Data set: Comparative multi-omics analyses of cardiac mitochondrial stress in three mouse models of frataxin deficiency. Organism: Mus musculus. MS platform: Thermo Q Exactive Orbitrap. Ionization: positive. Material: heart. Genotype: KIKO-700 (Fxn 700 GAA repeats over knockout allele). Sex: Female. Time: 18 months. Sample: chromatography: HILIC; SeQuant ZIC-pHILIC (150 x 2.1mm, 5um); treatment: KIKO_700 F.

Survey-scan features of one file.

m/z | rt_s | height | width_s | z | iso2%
104.107 | 160 | 2.8e5 | 41 | - | -
340.248 | 160 | 5.6e4 | 15 | - | -
219.084 | 160 | 3.8e4 | 7 | - | -
101.107 | 160 | 3.6e4 | 62 | - | -
177.112 | 163 | 3.9e4 | 11 | - | -
124.076 | 164 | 1.6e5 | 12 | - | -
232.985 | 164 | 9.5e4 | 9 | - | -
335.167 | 164 | 7.8e4 | 9 | - | -
330.212 | 164 | 7.3e4 | 9 | - | -
233.079 | 164 | 6.6e4 | 9 | - | -
313.185 | 164 | 5.3e4 | 11 | - | -
133.086 | 164 | 4.5e4 | 9 | - | -
253.175 | 164 | 4.4e4 | 8 | - | -
220.118 | 164 | 3.9e4 | 127 | - | -
174.113 | 164 | 3.3e4 | 28 | - | -
206.102 | 165 | 1.1e5 | 9 | - | -
204.106 | 165 | 8.7e4 | 8 | - | -
141.102 | 165 | 4.9e4 | 12 | - | -
274.012 | 165 | 4.9e4 | 9 | - | -
388.306 | 165 | 4.5e4 | 19 | - | -
178.090 | 165 | 3.3e4 | 7 | - | -
317.963 | 165 | 2.7e4 | 7 | - | -
386.290 | 166 | 5.8e4 | 20 | - | -
138.091 | 168 | 2.8e5 | 11 | 1 | -
172.097 | 168 | 9.8e4 | 12 | - | -
232.044 | 168 | 5.2e4 | 9 | - | -
244.035 | 169 | 1.1e5 | 8 | - | -
254.115 | 169 | 9.4e4 | 9 | - | -
203.008 | 169 | 8.8e4 | 8 | - | -
216.123 | 169 | 4.9e4 | 19 | - | -
384.274 | 169 | 4.6e4 | 19 | - | -
182.093 | 169 | 2.7e4 | 127 | - | -
176.128 | 170 | 1.2e5 | 9 | - | -
262.111 | 170 | 6.2e4 | 8 | - | -
183.149 | 170 | 2.7e4 | 15 | - | -
189.073 | 172 | 1.6e5 | 8 | - | -
238.111 | 173 | 2.0e5 | 7 | - | -
314.232 | 173 | 1.3e5 | 16 | - | -
291.141 | 173 | 1.2e5 | 8 | - | -
227.175 | 173 | 8.0e4 | 11 | - | -
314.218 | 173 | 5.3e4 | 7 | - | -
286.186 | 173 | 4.7e4 | 8 | - | -
132.011 | 173 | 3.5e4 | 9 | - | -
211.112 | 173 | 3.0e4 | 7 | - | -
302.233 | 174 | 9.2e4 | 11 | - | -
269.159 | 174 | 6.6e4 | 8 | - | -
338.232 | 174 | 2.8e4 | 17 | - | -
218.102 | 176 | 2.8e5 | 11 | 1 | -
200.092 | 176 | 9.5e4 | 9 | - | -
253.141 | 176 | 4.8e4 | 5 | - | -
232.191 | 176 | 4.5e4 | 8 | - | -
226.180 | 177 | 3.2e5 | 5 | - | -
360.274 | 177 | 2.2e5 | 9 | 1 | -
300.201 | 177 | 1.6e5 | 7 | - | -
130.086 | 177 | 1.6e5 | 9 | - | -
358.259 | 177 | 1.6e5 | 8 | 1 | -
266.173 | 177 | 1.4e5 | 5 | - | -
143.082 | 177 | 1.4e5 | 7 | - | -
192.087 | 177 | 1.3e5 | 5 | - | -
302.244 | 177 | 1.2e5 | 5 | - | -
336.217 | 177 | 7.9e4 | 8 | - | -
111.092 | 177 | 7.5e4 | 16 | - | -
289.248 | 177 | 7.4e4 | 5 | - | -
312.217 | 177 | 6.4e4 | 9 | - | -
204.123 | 177 | 5.8e4 | 11 | - | -
169.134 | 177 | 5.4e4 | 9 | - | -
252.159 | 177 | 4.7e4 | 5 | - | -
298.201 | 177 | 4.4e4 | 5 | - | -
356.243 | 177 | 4.4e4 | 8 | - | -
402.285 | 177 | 4.1e4 | 7 | - | -
198.185 | 177 | 4.0e4 | 8 | - | -
332.072 | 177 | 3.7e4 | 7 | - | -
300.216 | 177 | 3.7e4 | 7 | - | -
131.082 | 178 | 2.7e5 | 101 | - | -
190.180 | 178 | 1.7e5 | 8 | - | -
161.092 | 178 | 1.6e5 | 5 | - | -
91.058 | 178 | 1.1e5 | 7 | - | -
534.312 | 178 | 4.2e4 | 5 | - | -
332.243 | 180 | 2.8e5 | 7 | 1 | -
323.225 | 180 | 1.4e5 | 7 | - | -
353.232 | 180 | 1.0e5 | 8 | 1 | -
155.118 | 180 | 8.0e4 | 19 | - | -
248.164 | 180 | 7.4e4 | 11 | - | -
206.140 | 180 | 5.4e4 | 12 | - | -
490.286 | 180 | 4.4e4 | 8 | - | -
230.175 | 180 | 4.2e4 | 8 | - | -
533.326 | 180 | 3.8e4 | 13 | - | -
212.164 | 180 | 3.0e4 | 7 | - | -
225.133 | 180 | 2.8e4 | 11 | - | -
162.112 | 185 | 1.2e5 | 21 | - | -
87.092 | 185 | 4.6e4 | 90 | - | -
234.149 | 185 | 4.4e4 | 29 | - | -
192.944 | 186 | 4.9e4 | 76 | - | -
128.953 | 188 | 9.9e4 | 37 | - | -
165.925 | 188 | 4.9e4 | 78 | - | -
416.373 | 189 | 4.4e4 | 159 | - | -
124.052 | 193 | 4.8e4 | 5 | - | -
446.259 | 193 | 3.3e4 | 36 | - | -
123.050 | 197 | 1.4e5 | 29 | - | -
146.060 | 198 | 4.5e4 | 30 | - | -
